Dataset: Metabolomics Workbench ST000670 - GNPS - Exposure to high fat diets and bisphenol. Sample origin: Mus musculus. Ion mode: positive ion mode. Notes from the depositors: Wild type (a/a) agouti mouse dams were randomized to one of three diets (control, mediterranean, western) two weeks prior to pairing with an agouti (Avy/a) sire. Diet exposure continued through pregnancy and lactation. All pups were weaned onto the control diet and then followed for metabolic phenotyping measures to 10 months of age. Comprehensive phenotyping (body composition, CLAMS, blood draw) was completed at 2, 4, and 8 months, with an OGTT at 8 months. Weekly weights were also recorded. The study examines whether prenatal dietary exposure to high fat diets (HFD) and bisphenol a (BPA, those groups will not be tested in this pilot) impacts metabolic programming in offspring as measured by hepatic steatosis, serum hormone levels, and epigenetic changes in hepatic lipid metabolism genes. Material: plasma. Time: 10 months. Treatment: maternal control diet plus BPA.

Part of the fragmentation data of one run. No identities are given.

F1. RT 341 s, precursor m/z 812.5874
184.073[24],339.288[3],733.420[3],754.535[100],792.552[66],812.590[31]

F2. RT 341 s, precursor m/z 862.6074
184.073[9],219.173[3],804.552[54],829.581[100],862.604[14]

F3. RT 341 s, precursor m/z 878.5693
184.073[13],518.497[1],536.496[1],554.518[1],601.517[6],694.489[1],695.490[5],804.551[43],819.483[4],829.581[13],860.607[3],861.547[1],862.491[1],862.601[7],875.750[1],878.562[100]

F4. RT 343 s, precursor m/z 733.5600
184.072[91],185.076[17],186.077[15],327.075[2],383.138[5],439.200[10],495.264[10],551.325[24],609.383[8],609.465[3],715.573[100]

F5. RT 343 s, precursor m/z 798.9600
184.072[43],495.273[3],709.427[3],715.567[11],733.545[47],768.493[17],768.548[100]

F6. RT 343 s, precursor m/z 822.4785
184.073[13],185.076[2],806.552[100],822.479[28]

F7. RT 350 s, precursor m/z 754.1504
184.072[100],699.580[7],717.588[70],752.128[4]

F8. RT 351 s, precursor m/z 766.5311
184.072[14],577.517[100],625.520[6],749.528[8],754.536[58],756.555[2],757.552[5],758.556[5],766.541[44]

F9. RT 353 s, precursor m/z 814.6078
184.073[18],673.508[3],756.551[100],780.549[2],781.553[2],806.567[11],814.602[26]

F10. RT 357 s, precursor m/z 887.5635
125.000[4],184.073[76],341.305[9],520.338[3],627.534[98],806.565[100],887.568[19]

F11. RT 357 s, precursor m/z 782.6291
86.097[2],125.000[5],184.073[100],184.960[5],185.070[2],502.327[2],520.338[4],780.064[13]

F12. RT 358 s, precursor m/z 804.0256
125.000[3],184.073[100],520.339[3],599.501[4],621.482[19],745.473[21],782.566[81],783.567[23],784.571[10]

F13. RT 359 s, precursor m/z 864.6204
184.072[13],645.484[9],769.476[9],806.568[100],828.548[44],864.618[21]

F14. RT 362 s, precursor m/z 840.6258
184.073[17],782.569[100],818.566[23],840.616[28]

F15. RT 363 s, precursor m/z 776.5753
184.073[22],604.535[1],635.505[1],725.555[1],744.551[11],774.088[1],776.579[100]

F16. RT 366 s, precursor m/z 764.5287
184.073[11],337.274[6],599.502[19],623.503[68],706.538[5],740.546[28],764.530[100]

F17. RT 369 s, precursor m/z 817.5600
125.000[2],184.073[53],496.339[2],550.328[3],623.502[2],645.484[9],646.484[2],769.479[10],770.476[3],806.568[100],807.571[17],808.571[3],809.580[3]

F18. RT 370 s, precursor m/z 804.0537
125.000[2],184.073[95],621.483[2],732.553[100],782.569[3],783.573[3],784.577[2]

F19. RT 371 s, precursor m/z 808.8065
86.097[3],125.000[6],184.073[100],184.960[3],185.076[41],186.078[21],805.987[14]

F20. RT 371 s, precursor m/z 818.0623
184.072[47],185.076[9],186.078[5],550.328[3],645.482[9],646.488[6],769.476[10],770.478[7],806.567[50],807.571[50],808.575[8],809.580[69],810.584[100]

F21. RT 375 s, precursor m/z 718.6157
184.073[100],185.076[10]

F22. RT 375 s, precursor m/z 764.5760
125.000[3],184.073[64],496.338[3],575.501[2],579.532[18],623.503[100],758.568[28]

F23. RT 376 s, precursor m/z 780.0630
184.072[28],185.076[3],579.533[18],623.502[100],721.481[3],758.567[31],759.572[43],760.574[23],764.521[62]

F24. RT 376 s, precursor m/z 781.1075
146.981[5],184.073[89],185.076[7],186.077[4],575.507[6],576.500[5],579.531[12],597.481[14],598.486[10],621.488[3],623.501[50],721.473[21],722.483[17],758.567[87],759.567[100],760.576[55],761.569[11],764.521[44]

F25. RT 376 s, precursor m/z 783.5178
86.098[3],125.000[6],184.073[100],184.850[3],184.864[2],184.960[6],185.075[30],496.338[2],497.342[3],781.064[16]

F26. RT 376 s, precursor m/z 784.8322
125.000[3],184.073[100],185.076[37],186.078[15],782.061[7]

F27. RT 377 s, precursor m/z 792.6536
184.072[40],185.076[7],186.078[5],758.568[3],759.570[3],782.571[4],783.569[8],784.575[9],785.576[100]

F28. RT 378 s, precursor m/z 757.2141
184.072[100],185.078[2],755.573[3]

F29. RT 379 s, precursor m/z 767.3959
184.073[19],758.569[100],759.572[35],763.583[4]

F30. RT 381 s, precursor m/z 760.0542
86.097[2],125.000[5],184.073[100],185.076[29],186.077[4],757.137[3]

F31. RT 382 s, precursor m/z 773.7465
124.999[5],184.073[100],185.075[23],186.077[5],758.566[2],759.570[57],760.574[53]

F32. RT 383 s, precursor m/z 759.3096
86.097[3],125.000[7],184.073[100],184.850[3],184.864[3],184.960[6],185.075[29],496.338[3],497.342[3],757.141[15]

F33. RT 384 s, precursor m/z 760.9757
124.999[3],184.073[100],185.076[29],186.077[11],758.139[3]

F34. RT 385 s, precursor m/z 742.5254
184.072[17],313.273[4],314.277[5],315.281[2],599.506[7],600.507[13],601.510[86],732.554[56],742.530[100]

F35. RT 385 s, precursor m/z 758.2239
86.098[4],125.000[8],184.073[100],184.851[4],184.864[6],184.960[10],185.065[8],185.167[7],478.328[2],496.339[8],502.328[3],575.502[3],601.509[3],742.526[3],756.142[23]

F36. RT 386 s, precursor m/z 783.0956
124.999[3],184.073[100],185.076[9],758.568[6],781.059[3]

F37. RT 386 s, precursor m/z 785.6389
86.098[2],125.000[6],184.073[100],184.850[2],184.961[5],185.076[28],523.358[2],783.073[14]

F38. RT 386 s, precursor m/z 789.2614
124.999[4],184.073[100],185.076[22],523.360[2],785.585[67]

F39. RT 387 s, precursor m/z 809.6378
125.000[5],184.073[100],184.961[3],185.076[28],649.518[3],790.564[4],806.997[12]

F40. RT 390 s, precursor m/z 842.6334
184.073[43],784.585[98],820.583[87],842.628[100]

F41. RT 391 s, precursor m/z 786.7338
125.000[4],184.073[100],185.076[42],186.078[18],575.504[3],784.074[9]

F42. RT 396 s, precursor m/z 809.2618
86.098[3],125.000[6],184.073[100],184.961[4],185.076[21],806.995[12]

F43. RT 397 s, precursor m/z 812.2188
125.000[2],184.074[100],185.076[22],186.078[8],809.587[13],810.005[3]

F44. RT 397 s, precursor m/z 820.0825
184.073[83],185.076[12],186.078[4],647.505[2],771.491[3],808.587[12],809.586[11],810.597[6],811.603[22],812.606[100]

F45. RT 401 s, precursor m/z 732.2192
125.000[2],184.073[100],185.076[8]

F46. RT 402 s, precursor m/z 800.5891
184.073[60],185.076[8],186.078[4],574.489[2],698.488[2],742.578[2],757.622[100],758.573[5],772.588[3],773.590[3]

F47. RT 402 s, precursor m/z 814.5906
184.073[41],185.076[13],186.078[8],757.618[4],772.584[3],800.606[100],811.596[3]

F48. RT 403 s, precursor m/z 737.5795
184.073[18],185.076[7],186.077[6],203.178[2],266.284[3],279.268[3],361.273[36],364.262[17],438.294[2],484.282[2],583.506[10],706.518[1],724.527[60],737.579[100]

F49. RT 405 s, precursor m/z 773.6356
184.074[100],185.076[15],628.539[3],760.584[11],761.590[10],762.591[3],769.594[61],771.107[3]

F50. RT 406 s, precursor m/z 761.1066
86.098[5],125.000[12],184.073[100],184.851[3],184.864[3],184.960[6],185.075[17],496.339[3],758.149[5],758.569[4],759.149[6]

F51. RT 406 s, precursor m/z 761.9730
86.098[4],125.000[9],184.073[100],184.851[2],184.864[2],184.960[5],185.075[36],186.077[2],497.341[2],759.152[10]

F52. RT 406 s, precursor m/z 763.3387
125.000[2],184.074[100],185.076[36],186.077[21],187.080[2],761.148[3]

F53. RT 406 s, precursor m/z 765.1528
184.073[42],185.076[18],186.076[13],187.080[2],762.594[5],763.591[100]

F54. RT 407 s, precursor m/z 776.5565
184.073[18],185.077[11],186.078[12],187.080[3],579.533[2],580.538[6],635.539[36],762.598[10],763.595[100],764.601[37],765.600[60],776.560[50]

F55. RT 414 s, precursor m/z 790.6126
125.001[1],184.073[34],185.076[5],186.078[5],187.080[1],502.331[1],524.371[1],603.538[1],786.600[19],790.614[100]

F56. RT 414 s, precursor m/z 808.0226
184.073[62],185.076[7],186.078[3],625.516[5],749.511[6],786.600[56],787.604[79],788.607[35],789.610[7],790.613[100]

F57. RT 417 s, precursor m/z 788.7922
125.000[4],184.074[100],185.076[43],186.078[20],786.083[10]

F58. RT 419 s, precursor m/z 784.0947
184.073[100],185.075[4],603.533[49],744.552[29],748.582[87],782.073[3],782.125[2]

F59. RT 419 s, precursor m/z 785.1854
124.999[2],184.073[100],185.076[8],603.529[11],744.548[7],748.585[29],783.574[18],783.635[4]

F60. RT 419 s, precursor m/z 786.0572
86.098[3],125.000[8],184.073[100],184.851[3],184.864[4],184.960[8],185.065[6],185.167[5],502.329[2],524.370[6],603.534[2],784.083[19]

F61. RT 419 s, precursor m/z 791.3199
124.999[5],184.073[100],185.075[2],502.327[2],524.368[4],786.600[67]

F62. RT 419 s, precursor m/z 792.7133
184.073[20],185.076[4],186.077[4],524.369[2],611.577[2],651.537[100],652.527[2],786.600[42],790.610[8]

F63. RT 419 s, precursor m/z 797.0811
184.073[23],185.077[3],186.080[2],341.303[3],603.542[2],627.538[3],651.534[100],652.536[3],749.504[2],786.598[31],788.608[4],790.604[4],791.615[19],792.553[84]

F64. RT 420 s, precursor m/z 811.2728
86.098[3],125.000[5],184.074[100],184.961[4],185.076[24],809.008[12]

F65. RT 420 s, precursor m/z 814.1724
125.000[3],184.074[100],185.076[21],186.077[7],811.603[25]

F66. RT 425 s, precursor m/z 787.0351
86.098[3],125.000[8],184.073[100],184.961[5],185.075[10],524.370[3],758.569[3],784.082[7],785.077[4]

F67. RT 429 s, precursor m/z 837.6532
125.000[5],184.073[100],184.961[3],185.076[26],824.614[3],834.938[14]

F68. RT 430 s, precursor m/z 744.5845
184.073[15],252.269[8],264.269[75],282.280[10],516.513[2],534.523[5],603.537[81],744.577[100]

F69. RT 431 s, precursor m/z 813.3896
125.000[4],184.074[100],185.076[26],811.014[12]

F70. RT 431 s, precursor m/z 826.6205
184.073[14],185.076[3],186.078[1],813.624[1],818.606[11],826.625[100]

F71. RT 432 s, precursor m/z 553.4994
252.268[4],253.272[4],264.269[48],265.272[49],282.279[6],283.282[6],505.517[3],517.517[11],534.523[2],535.528[100]

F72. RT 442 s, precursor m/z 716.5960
124.999[1],184.073[39],335.257[1],337.274[21],339.221[1],339.291[3],506.371[1],507.360[1],515.415[1],599.503[21],608.321[10],617.514[15],634.536[15],714.320[1],716.593[100]

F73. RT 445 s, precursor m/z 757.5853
184.072[5],236.237[7],237.240[3],264.269[28],265.272[12],282.279[4],558.561[8],559.564[11],561.580[3],576.571[25],577.574[42],594.580[3],595.584[7],614.561[8],615.562[29],616.565[21],738.624[47],739.627[100]

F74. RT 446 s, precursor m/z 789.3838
125.000[5],184.073[100],184.960[4],185.076[26],525.373[2],787.091[13]
